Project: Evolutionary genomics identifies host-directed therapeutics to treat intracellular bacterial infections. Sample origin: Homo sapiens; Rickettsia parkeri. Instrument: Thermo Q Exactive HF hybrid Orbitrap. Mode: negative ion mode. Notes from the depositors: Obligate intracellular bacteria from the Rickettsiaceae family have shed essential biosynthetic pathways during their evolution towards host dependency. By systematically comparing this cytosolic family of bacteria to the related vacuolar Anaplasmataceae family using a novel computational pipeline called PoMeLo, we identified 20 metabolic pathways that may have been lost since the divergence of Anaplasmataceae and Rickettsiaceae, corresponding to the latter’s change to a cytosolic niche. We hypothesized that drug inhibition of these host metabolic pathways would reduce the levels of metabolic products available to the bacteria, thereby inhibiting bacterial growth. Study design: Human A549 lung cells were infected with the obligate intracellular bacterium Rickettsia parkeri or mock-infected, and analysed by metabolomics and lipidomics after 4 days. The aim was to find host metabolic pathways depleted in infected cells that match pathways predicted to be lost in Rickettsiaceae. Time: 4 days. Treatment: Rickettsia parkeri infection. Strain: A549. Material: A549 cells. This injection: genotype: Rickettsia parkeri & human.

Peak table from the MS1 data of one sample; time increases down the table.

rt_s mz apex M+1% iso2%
97 164.8360 8.3e5 - -
97 102.9568 2.1e5 - -
97 158.8466 1.7e5 - -
97 219.8454 1.5e5 - -
97 256.8220 1.0e5 - -
97 221.8424 1.0e5 - -
97 207.8367 6.5e5 - -
97 259.8162 4.6e5 - -
97 221.9028 3.5e5 - -
97 134.0472 3.1e5 - -
97 279.0809 3.0e5 - -
97 83.0251 2.6e5 - -
97 209.8338 1.8e5 - -
97 217.8655 1.8e5 - -
97 299.8661 1.3e5 - -
97 125.8730 9.5e4 - -
99 235.9261 3.7e5 - -
99 276.9918 1.3e5 - -
99 267.8480 1.1e5 - -
99 253.8268 9.4e4 - -
100 121.0294 7.4e5 7 -
100 207.9311 9.4e4 - -
100 132.8678 1.0e6 - -
101 145.0505 3.1e5 - -
101 258.8188 1.0e5 - -
101 84.9512 4.4e5 - -
102 116.9285 6.4e5 - -
102 181.0481 9.3e4 - -
103 187.0612 2.0e5 - -
103 129.0557 1.1e6 - -
103 138.0389 2.7e5 - -
103 227.9049 1.3e5 - -
103 202.9648 1.2e5 - -
103 129.0193 1.1e6 5 -
103 115.0036 6.2e5 6 -
103 245.1030 1.5e5 - -
103 171.0274 1.2e5 - -
103 85.0295 1.1e5 - -
104 171.0662 1.7e5 - -
104 127.0012 1.2e5 - -
